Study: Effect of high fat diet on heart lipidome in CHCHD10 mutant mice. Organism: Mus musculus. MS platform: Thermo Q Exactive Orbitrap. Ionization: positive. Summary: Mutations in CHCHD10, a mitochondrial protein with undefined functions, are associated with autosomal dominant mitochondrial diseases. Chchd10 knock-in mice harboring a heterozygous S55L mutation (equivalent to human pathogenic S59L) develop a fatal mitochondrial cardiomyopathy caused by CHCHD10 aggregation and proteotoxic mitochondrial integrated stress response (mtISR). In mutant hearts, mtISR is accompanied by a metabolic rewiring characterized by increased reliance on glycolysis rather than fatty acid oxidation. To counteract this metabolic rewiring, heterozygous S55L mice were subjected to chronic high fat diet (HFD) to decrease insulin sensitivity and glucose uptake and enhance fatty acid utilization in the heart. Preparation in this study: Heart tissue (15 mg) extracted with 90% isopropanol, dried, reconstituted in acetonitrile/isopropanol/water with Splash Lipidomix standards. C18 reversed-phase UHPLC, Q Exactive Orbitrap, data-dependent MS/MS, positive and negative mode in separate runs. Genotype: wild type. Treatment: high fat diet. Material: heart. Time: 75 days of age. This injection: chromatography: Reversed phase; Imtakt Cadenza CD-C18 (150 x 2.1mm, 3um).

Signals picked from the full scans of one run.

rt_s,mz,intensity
1272,754.6548,3.9e5
1272,779.5997,3.4e5
1273,827.6990,3.6e6
1273,735.5310,3.6e5
1275,849.6805,6.4e5
1276,790.6866,4.3e6
1276,833.7089,3.2e6
1276,811.6619,1.6e6
1276,568.5652,9.1e5
1276,822.6222,8.6e5
1276,839.6816,3.3e5
1277,806.6463,6.1e6
1277,784.6652,4.3e6
1277,728.5960,6.5e5
1277,855.6925,6.3e5
1278,839.6380,1.9e6
1278,908.6423,1.6e6
1278,766.6540,1.4e6
1278,774.6360,1.0e6
1278,858.6359,5.6e5
1278,822.6725,4.5e5
1278,881.6231,3.9e5
1279,607.4694,2.2e6
1279,719.5578,1.4e6
1279,1160.0006,7.1e5
1279,891.6553,5.3e5
1279,704.6169,3.8e5
1281,683.5000,6.1e6
1281,714.6024,4.4e6
1281,752.5043,3.5e5
1281,718.6333,3.1e5
1281,876.7991,3.0e5
1282,646.5470,3.1e6
1282,1186.0169,3.1e6
1282,361.2730,1.1e6
1282,828.6849,8.5e5
1282,672.5914,4.2e5
1282,678.5667,4.0e5
1282,287.2365,3.5e5
1283,832.6198,2.1e6
1283,830.6024,2.0e6
1283,912.7056,1.8e6
1283,627.5345,1.6e6
1283,671.5601,1.3e6
1283,651.5313,1.2e6
1283,702.4880,1.1e6
1283,654.6019,8.9e5
1283,569.5135,8.7e5
1283,655.5651,6.2e5
1283,844.6421,5.3e5
1283,697.5753,4.6e5
1283,676.4720,4.0e5
1283,780.6686,3.2e5
1283,855.6050,3.1e5
1283,852.5853,3.0e5
1284,646.5757,2.1e6
1284,725.3960,1.2e6
1284,798.6328,5.7e5
1284,917.6618,5.6e5
1284,631.5563,4.8e5
1284,677.5465,3.9e5
1284,265.2521,3.6e5
1285,918.6967,1.0e6
1285,694.6336,4.8e5
1287,680.6182,1.3e6
1287,856.6766,7.2e5
1287,703.4896,4.0e5
1287,738.6235,3.7e5
1288,728.5040,1.4e6
1288,711.5140,8.6e5
1289,854.6973,6.4e5
1289,1072.3256,3.4e5
1290,365.3046,1.8e6
1290,1071.3287,3.1e5
1291,629.5496,4.6e6
1291,685.5166,2.8e6
1291,647.5595,2.4e6
1291,746.6070,2.4e6
1291,810.6362,2.2e6
1291,367.3202,1.2e6
1291,754.5198,4.1e5
1291,706.6330,4.0e5
1291,740.6175,3.8e5
1292,652.6341,1.3e6
1292,974.7498,8.6e5
1292,834.6360,6.1e5
1292,712.6085,5.5e5
1292,579.6620,5.0e5
1294,337.2732,4.8e6
1294,632.5376,3.5e6
1294,695.7013,3.3e6
1294,681.6857,2.9e6
1294,1188.1560,1.9e6
1294,638.6159,1.9e6
1294,558.5608,1.6e6
1294,746.6413,1.5e6
1294,667.6680,1.1e6
1294,578.6588,7.9e5
1294,747.7320,6.9e5
1294,264.2680,5.7e5
